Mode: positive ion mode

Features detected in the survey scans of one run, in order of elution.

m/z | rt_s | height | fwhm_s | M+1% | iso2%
450.393 | 1058 | 8.1e1 | 8 | - | -
663.636 | 1058 | 6.7e1 | 5 | - | -
772.241 | 1058 | 5.7e1 | 11 | - | -
706.717 | 1058 | 5.3e1 | 7 | - | -
751.519 | 1058 | 5.2e1 | 10 | - | -
561.506 | 1059 | 1.0e2 | 7 | - | -
647.596 | 1059 | 1.0e2 | 7 | - | -
488.401 | 1059 | 7.3e1 | 5 | - | -
460.366 | 1059 | 5.8e1 | 5 | - | -
713.603 | 1059 | 5.8e1 | 6 | - | -
763.537 | 1059 | 5.5e1 | 4 | - | -
717.566 | 1059 | 5.5e1 | 4 | - | -
775.224 | 1059 | 4.2e1 | 5 | - | -
301.162 | 1059 | 3.8e1 | 6 | - | -
707.505 | 1059 | 6.7e1 | 10 | - | -
688.674 | 1059 | 6.5e1 | 4 | - | -
690.690 | 1059 | 6.4e1 | 5 | - | -
793.254 | 1059 | 6.2e1 | 3 | - | -
486.401 | 1059 | 6.0e1 | 4 | - | -
704.704 | 1059 | 5.9e1 | 14 | - | -
532.377 | 1059 | 5.9e1 | 5 | - | -
383.330 | 1059 | 4.8e1 | 9 | - | -
758.221 | 1059 | 4.8e1 | 3 | - | -
582.591 | 1060 | 1.1e2 | 3 | - | -
480.435 | 1060 | 1.0e2 | 4 | - | -
450.400 | 1060 | 8.3e1 | 9 | - | -
781.201 | 1060 | 7.5e1 | 3 | - | -
433.349 | 1060 | 7.3e1 | 18 | - | -
394.343 | 1060 | 7.0e1 | 5 | - | -
367.319 | 1060 | 4.7e1 | 6 | - | -
381.330 | 1060 | 4.7e1 | 7 | - | -
761.208 | 1060 | 4.2e1 | 8 | - | -
584.487 | 1060 | 1.2e2 | 5 | - | -
641.543 | 1060 | 1.1e2 | 5 | - | -
569.472 | 1060 | 1.0e2 | 6 | - | -
687.582 | 1060 | 9.5e1 | 5 | - | -
638.651 | 1060 | 9.2e1 | 4 | - | -
658.625 | 1060 | 9.2e1 | 6 | - | -
583.495 | 1060 | 8.3e1 | 5 | - | -
474.390 | 1060 | 7.3e1 | 7 | - | -
395.339 | 1060 | 7.0e1 | 8 | - | -
756.630 | 1060 | 6.1e1 | 3 | - | -
816.643 | 1060 | 3.9e1 | 5 | - | -
549.344 | 1060 | 3.5e1 | 8 | - | -
642.562 | 1061 | 1.2e2 | 7 | - | -
597.500 | 1061 | 1.1e2 | 6 | - | -
527.427 | 1061 | 1.0e2 | 5 | - | -
703.555 | 1061 | 8.7e1 | 6 | - | -
713.617 | 1061 | 5.6e1 | 5 | - | -
755.634 | 1061 | 5.6e1 | 5 | - | -
584.603 | 1061 | 5.3e1 | 10 | - | -
385.283 | 1061 | 5.3e1 | 5 | - | -
483.370 | 1061 | 5.2e1 | 5 | - | -
788.614 | 1061 | 4.3e1 | 6 | - | -
621.603 | 1061 | 9.7e1 | 10 | - | -
583.597 | 1061 | 5.2e1 | 12 | - | -
758.590 | 1061 | 4.8e1 | 3 | - | -
597.618 | 1061 | 4.5e1 | 4 | - | -
217.105 | 1062 | 1.2e2 | 43 | - | -
553.541 | 1062 | 8.4e1 | 5 | - | -
436.377 | 1062 | 6.8e1 | 7 | - | -
645.609 | 1062 | 6.2e1 | 3 | - | -
624.206 | 1062 | 3.4e1 | 3 | - | -
554.555 | 1062 | 1.2e2 | 7 | - | -
551.524 | 1062 | 1.2e2 | 2 | - | -
616.476 | 1062 | 8.9e1 | 6 | - | -
617.574 | 1062 | 8.5e1 | 3 | - | -
512.511 | 1062 | 8.4e1 | 9 | - | -
682.596 | 1062 | 7.6e1 | 4 | - | -
635.442 | 1062 | 6.8e1 | 3 | - | -
652.664 | 1062 | 6.8e1 | 5 | - | -
745.593 | 1062 | 5.7e1 | 8 | - | -
611.195 | 1062 | 4.4e1 | 5 | - | -
518.455 | 1063 | 1.2e2 | 11 | - | -
394.347 | 1063 | 7.0e1 | 4 | - | -
525.410 | 1063 | 6.3e1 | 8 | - | -
711.614 | 1063 | 5.7e1 | 3 | - | -
478.424 | 1063 | 1.0e2 | 5 | - | -
525.506 | 1063 | 1.0e2 | 6 | - | -
435.370 | 1063 | 8.9e1 | 7 | - | -
582.467 | 1063 | 7.3e1 | 4 | - | -
623.512 | 1063 | 6.7e1 | 4 | - | -
733.569 | 1063 | 6.1e1 | 6 | - | -
691.522 | 1063 | 5.1e1 | 4 | - | -
759.225 | 1063 | 3.8e1 | 7 | - | -
686.563 | 1064 | 1.2e2 | 9 | 60 | -
610.614 | 1064 | 1.2e2 | 6 | - | -
501.412 | 1064 | 1.1e2 | 5 | - | -
461.384 | 1064 | 1.1e2 | 5 | - | -
582.592 | 1064 | 1.1e2 | 5 | - | -
593.572 | 1064 | 1.1e2 | 10 | - | -
495.460 | 1064 | 1.1e2 | 7 | - | -
650.657 | 1064 | 1.1e2 | 16 | - | -
429.315 | 1064 | 1.0e2 | 8 | - | -
449.379 | 1064 | 1.0e2 | 7 | - | -
544.474 | 1064 | 9.9e1 | 6 | - | -
664.666 | 1064 | 9.7e1 | 12 | - | -
609.593 | 1064 | 9.4e1 | 5 | - | -
746.584 | 1064 | 9.1e1 | 10 | - | -
726.627 | 1064 | 9.0e1 | 4 | - | -
446.333 | 1064 | 8.3e1 | 5 | - | -
526.531 | 1064 | 8.2e1 | 6 | - | -
431.329 | 1064 | 8.2e1 | 4 | - | -
215.125 | 1064 | 5.8e1 | 25 | - | -
700.214 | 1064 | 5.7e1 | 4 | - | -
336.297 | 1064 | 5.4e1 | 6 | - | -
639.644 | 1064 | 5.2e1 | 4 | - | -
392.301 | 1064 | 4.3e1 | 4 | - | -
412.376 | 1064 | 4.3e1 | 6 | - | -
505.323 | 1064 | 4.2e1 | 4 | - | -
528.548 | 1064 | 4.2e1 | 6 | - | -
570.597 | 1064 | 3.9e1 | 5 | - | -
546.493 | 1064 | 1.2e2 | 15 | - | -
459.350 | 1064 | 1.2e2 | 6 | - | -
452.403 | 1064 | 1.1e2 | 10 | - | -
619.577 | 1064 | 1.1e2 | 6 | - | -
504.444 | 1064 | 1.0e2 | 21 | - | -
453.407 | 1064 | 1.0e2 | 16 | - | -
397.348 | 1064 | 9.3e1 | 7 | - | -
626.545 | 1064 | 9.2e1 | 5 | - | -
476.407 | 1064 | 8.4e1 | 10 | - | -
215.128 | 1064 | 7.8e1 | 10 | - | -
514.435 | 1064 | 7.7e1 | 7 | - | -
736.625 | 1064 | 5.3e1 | 4 | - | -
743.605 | 1064 | 5.1e1 | 3 | - | -
787.634 | 1064 | 3.5e1 | 4 | - | -
499.402 | 1065 | 1.2e2 | 45 | - | -
527.434 | 1065 | 1.1e2 | 11 | - | -
641.541 | 1065 | 1.1e2 | 4 | - | -
447.360 | 1065 | 1.1e2 | 5 | - | -
439.396 | 1065 | 1.0e2 | 9 | - | -
421.349 | 1065 | 1.0e2 | 14 | - | -
595.591 | 1065 | 8.9e1 | 13 | - | -
433.346 | 1065 | 8.5e1 | 2 | - | -
668.575 | 1065 | 7.8e1 | 3 | - | -
624.533 | 1065 | 7.2e1 | 5 | - | -
663.477 | 1065 | 6.8e1 | 3 | - | -
420.346 | 1065 | 5.5e1 | 6 | - | -
680.708 | 1065 | 4.9e1 | 3 | - | -
547.494 | 1065 | 1.2e2 | 8 | - | -
546.486 | 1065 | 1.2e2 | 5 | - | -
451.394 | 1065 | 1.2e2 | 13 | - | -
480.443 | 1065 | 1.2e2 | 4 | - | -
515.423 | 1065 | 1.1e2 | 26 | - | -
605.564 | 1065 | 1.1e2 | 3 | - | -
670.597 | 1065 | 9.7e1 | 6 | - | -
490.426 | 1065 | 9.5e1 | 9 | - | -
553.546 | 1065 | 8.7e1 | 3 | - | -
654.574 | 1065 | 8.5e1 | 5 | - | -
395.336 | 1065 | 8.5e1 | 11 | - | -
371.279 | 1065 | 7.3e1 | 7 | - | -
653.560 | 1065 | 7.2e1 | 9 | - | -
719.543 | 1065 | 7.0e1 | 3 | - | -
747.578 | 1065 | 6.5e1 | 5 | - | -
591.549 | 1066 | 1.2e2 | 3 | - | -
568.576 | 1066 | 8.8e1 | 3 | - | -
322.294 | 1066 | 8.7e1 | 8 | - | -
431.336 | 1066 | 8.7e1 | 3 | - | -
423.355 | 1066 | 8.4e1 | 8 | - | -
380.332 | 1066 | 8.3e1 | 10 | - | -
502.427 | 1066 | 7.8e1 | 14 | - | -
394.338 | 1066 | 6.6e1 | 6 | - | -
639.527 | 1066 | 6.6e1 | 3 | - | -
610.192 | 1066 | 6.5e1 | 11 | 116 | -
448.379 | 1066 | 6.2e1 | 11 | - | -
686.209 | 1066 | 6.1e1 | 4 | - | -
656.582 | 1066 | 1.2e2 | 7 | - | -
662.651 | 1066 | 1.2e2 | 9 | - | -
495.451 | 1066 | 1.2e2 | 7 | - | -
510.492 | 1066 | 1.2e2 | 3 | - | -
630.590 | 1066 | 1.1e2 | 15 | - | -
613.530 | 1066 | 1.1e2 | 6 | - | -
407.335 | 1066 | 1.1e2 | 12 | - | -
453.412 | 1066 | 1.1e2 | 6 | - | -
575.525 | 1066 | 1.1e2 | 6 | - | -
642.573 | 1066 | 1.1e2 | 5 | - | -
627.537 | 1066 | 1.1e2 | 6 | - | -
467.423 | 1066 | 1.1e2 | 6 | - | -
466.423 | 1066 | 1.1e2 | 23 | - | -
569.476 | 1066 | 9.0e1 | 5 | - | -
462.395 | 1066 | 7.9e1 | 15 | - | -
553.452 | 1066 | 7.8e1 | 5 | - | -
616.462 | 1066 | 7.8e1 | 4 | - | -
717.559 | 1066 | 6.0e1 | 3 | - | -
637.652 | 1066 | 5.4e1 | 4 | - | -
354.286 | 1066 | 4.9e1 | 6 | - | -
315.178 | 1066 | 4.3e1 | 5 | - | -
536.170 | 1066 | 3.8e1 | 6 | - | -
458.362 | 1066 | 3.6e1 | 5 | - | -
482.826 | 1066 | 3.5e1 | 3 | - | -
629.538 | 1067 | 1.1e2 | 7 | - | -
657.563 | 1067 | 1.0e2 | 6 | - | -
411.356 | 1067 | 9.3e1 | 9 | - | -
727.615 | 1067 | 6.1e1 | 4 | - | -
742.611 | 1067 | 6.0e1 | 3 | - | -
291.255 | 1067 | 5.1e1 | 11 | - | -
195.124 | 1067 | 4.4e1 | 6 | - | -
409.348 | 1067 | 9.0e1 | 5 | - | -
512.518 | 1067 | 6.7e1 | 4 | - | -
484.828 | 1068 | 6.7e1 | 4 | - | -
660.629 | 1069 | 1.2e2 | 16 | - | -
462.819 | 1070 | 7.6e1 | 2 | - | -
137.969 | 1070 | 7.7e1 | 7 | - | -
148.939 | 1071 | 6.4e1 | 3 | - | -
224.994 | 1071 | 4.5e1 | 4 | - | -
410.776 | 1071 | 3.9e1 | 5 | - | -
199.983 | 1072 | 9.6e1 | 4 | - | -
163.995 | 1072 | 6.5e1 | 9 | - | -
253.840 | 1072 | 4.3e1 | 4 | - | -
125.962 | 1072 | 8.0e1 | 10 | - | -
171.993 | 1073 | 1.1e2 | 6 | - | -
102.016 | 1073 | 5.8e1 | 8 | - | -
330.878 | 1073 | 4.5e1 | 4 | - | -
242.888 | 1073 | 4.0e1 | 7 | - | -
316.887 | 1073 | 3.4e1 | 7 | - | -
127.967 | 1073 | 3.4e1 | 7 | - | -
143.042 | 1073 | 3.2e1 | 5 | - | -
130.010 | 1073 | 9.5e1 | 12 | - | -
277.864 | 1073 | 8.4e1 | 8 | - | -
110.522 | 1073 | 8.1e1 | 10 | - | -
328.886 | 1073 | 8.0e1 | 6 | - | -
298.880 | 1073 | 5.9e1 | 6 | - | -
138.995 | 1073 | 5.5e1 | 8 | - | -
301.894 | 1073 | 5.1e1 | 6 | - | -
140.962 | 1073 | 5.0e1 | 4 | - | -
145.929 | 1074 | 6.1e1 | 5 | - | -
304.889 | 1074 | 1.1e2 | 6 | - | -
110.520 | 1074 | 7.1e1 | 6 | - | -
270.889 | 1074 | 6.7e1 | 5 | - | -
105.964 | 1074 | 6.6e1 | 8 | - | -
153.003 | 1074 | 4.4e1 | 6 | - | -
404.790 | 1074 | 4.2e1 | 5 | - | -
262.869 | 1074 | 4.0e1 | 4 | - | -
199.990 | 1075 | 5.4e1 | 8 | - | -
375.798 | 1075 | 3.3e1 | 6 | - | -
156.971 | 1075 | 8.6e1 | 16 | - | -
494.806 | 1075 | 6.0e1 | 6 | - | -
260.880 | 1075 | 5.2e1 | 5 | - | -
416.786 | 1075 | 3.8e1 | 4 | - | -
314.886 | 1075 | 3.2e1 | 4 | - | -
305.880 | 1076 | 5.8e1 | 5 | - | -
140.958 | 1076 | 5.0e1 | 20 | - | -
512.813 | 1076 | 3.4e1 | 8 | - | -
275.890 | 1076 | 1.2e2 | 11 | - | -
145.934 | 1077 | 6.5e1 | 12 | - | -
480.717 | 1077 | 6.3e1 | 15 | - | -
126.965 | 1077 | 5.2e1 | 11 | - | -
109.022 | 1077 | 4.3e1 | 11 | - | -
259.887 | 1077 | 1.0e2 | 8 | - | -
169.980 | 1077 | 9.3e1 | 14 | - | -
453.774 | 1077 | 6.3e1 | 9 | - | -
102.014 | 1077 | 4.3e1 | 20 | - | -
194.977 | 1077 | 3.2e1 | 6 | - | -
147.971 | 1078 | 1.0e2 | 16 | - | -
300.899 | 1078 | 7.8e1 | 7 | - | -
180.991 | 1078 | 4.8e1 | 10 | - | -
129.960 | 1078 | 4.0e1 | 5 | - | -
597.649 | 1078 | 3.9e1 | 12 | - | -
143.046 | 1078 | 3.8e1 | 3 | - | -
304.893 | 1078 | 1.0e2 | 9 | - | -
254.861 | 1078 | 7.7e1 | 6 | - | -
247.943 | 1078 | 6.9e1 | 9 | - | -
155.990 | 1078 | 6.7e1 | 6 | - | -
361.795 | 1078 | 3.2e1 | 5 | - | -
246.936 | 1078 | 3.1e1 | 10 | - | -
112.963 | 1079 | 5.6e1 | 23 | - | -
183.991 | 1079 | 5.3e1 | 6 | - | -
200.994 | 1079 | 4.4e1 | 7 | - | -
117.936 | 1079 | 3.4e1 | 15 | - | -
404.809 | 1079 | 3.2e1 | 7 | - | -
114.968 | 1080 | 1.2e2 | 23 | - | -
276.897 | 1080 | 6.2e1 | 8 | - | -
184.985 | 1081 | 6.1e1 | 8 | - | -
509.720 | 1081 | 4.8e1 | 9 | - | -
138.997 | 1081 | 3.6e1 | 3 | - | -
259.893 | 1081 | 1.0e2 | 6 | - | -
256.877 | 1081 | 8.0e1 | 4 | - | -
247.946 | 1081 | 5.8e1 | 13 | - | -
263.870 | 1081 | 5.4e1 | 5 | - | -
190.978 | 1081 | 3.5e1 | 4 | - | -
285.892 | 1082 | 7.5e1 | 8 | - | -
247.942 | 1082 | 6.5e1 | 5 | - | -
361.797 | 1082 | 4.1e1 | 7 | - | -
143.963 | 1082 | 6.8e1 | 24 | - | -
257.884 | 1082 | 3.9e1 | 3 | - | -
318.793 | 1083 | 7.0e1 | 8 | - | -
481.726 | 1084 | 3.8e1 | 9 | - | -
110.519 | 1084 | 3.0e1 | 5 | - | -
121.960 | 1085 | 3.2e1 | 4 | - | -
254.858 | 1085 | 5.4e1 | 3 | - | -
184.989 | 1086 | 4.1e1 | 4 | - | -
244.869 | 1086 | 3.7e1 | 9 | - | -
263.871 | 1087 | 4.7e1 | 2 | - | -
305.893 | 1087 | 3.0e1 | 3 | - | -
363.790 | 1087 | 7.7e1 | 6 | - | -
171.993 | 1087 | 4.8e1 | 4 | - | -
276.898 | 1089 | 4.9e1 | 4 | - | -
318.793 | 1089 | 4.2e1 | 7 | - | -
263.867 | 1089 | 4.6e1 | 12 | - | -
303.890 | 1090 | 3.3e1 | 3 | - | -
182.985 | 1093 | 9.6e1 | 4 | - | -
111.971 | 1095 | 6.5e1 | 10 | - | -
186.958 | 1101 | 7.1e1 | 6 | - | -
117.938 | 1102 | 3.4e1 | 13 | - | -
145.933 | 1104 | 4.4e1 | 7 | - | -
111.969 | 1104 | 4.0e1 | 7 | - | -
287.889 | 1105 | 3.1e1 | 2 | - | -
246.865 | 1105 | 6.2e1 | 17 | - | -
186.959 | 1108 | 5.3e1 | 18 | - | -
145.930 | 1108 | 3.7e1 | 3 | - | -
158.007 | 1111 | 4.4e1 | 4 | - | -
142.964 | 1113 | 4.8e1 | 6 | - | -
158.003 | 1113 | 4.5e1 | 14 | - | -
143.963 | 1113 | 5.3e1 | 4 | - | -
117.936 | 1115 | 4.6e1 | 18 | - | -
143.960 | 1117 | 6.5e1 | 21 | - | -
258.884 | 1117 | 4.0e1 | 6 | - | -
142.963 | 1122 | 4.0e1 | 6 | - | -
143.962 | 1123 | 5.4e1 | 4 | - | -
145.932 | 1124 | 5.7e1 | 23 | - | -
258.880 | 1125 | 3.3e1 | 6 | - | -
130.968 | 1126 | 5.0e1 | 32 | - | -
146.938 | 1127 | 5.0e1 | 53 | - | -
158.005 | 1128 | 3.1e1 | 7 | - | -
142.963 | 1130 | 3.7e1 | 6 | - | -
246.865 | 1131 | 3.3e1 | 3 | - | -
145.935 | 1133 | 4.4e1 | 4 | - | -
107.952 | 1135 | 3.7e1 | 45 | - | -
142.962 | 1138 | 3.4e1 | 11 | - | -
145.931 | 1144 | 5.5e1 | 7 | - | -
163.941 | 1149 | 3.1e1 | 15 | - | -
135.947 | 1151 | 7.0e1 | 31 | - | -
117.935 | 1155 | 6.2e1 | 13 | - | -
107.950 | 1156 | 3.5e1 | 7 | - | -
163.941 | 1157 | 3.3e1 | 8 | - | -
145.932 | 1158 | 5.7e1 | 9 | - | -
143.964 | 1159 | 4.4e1 | 4 | - | -
163.940 | 1165 | 3.3e1 | 3 | - | -
146.941 | 1165 | 4.8e1 | 7 | - | -
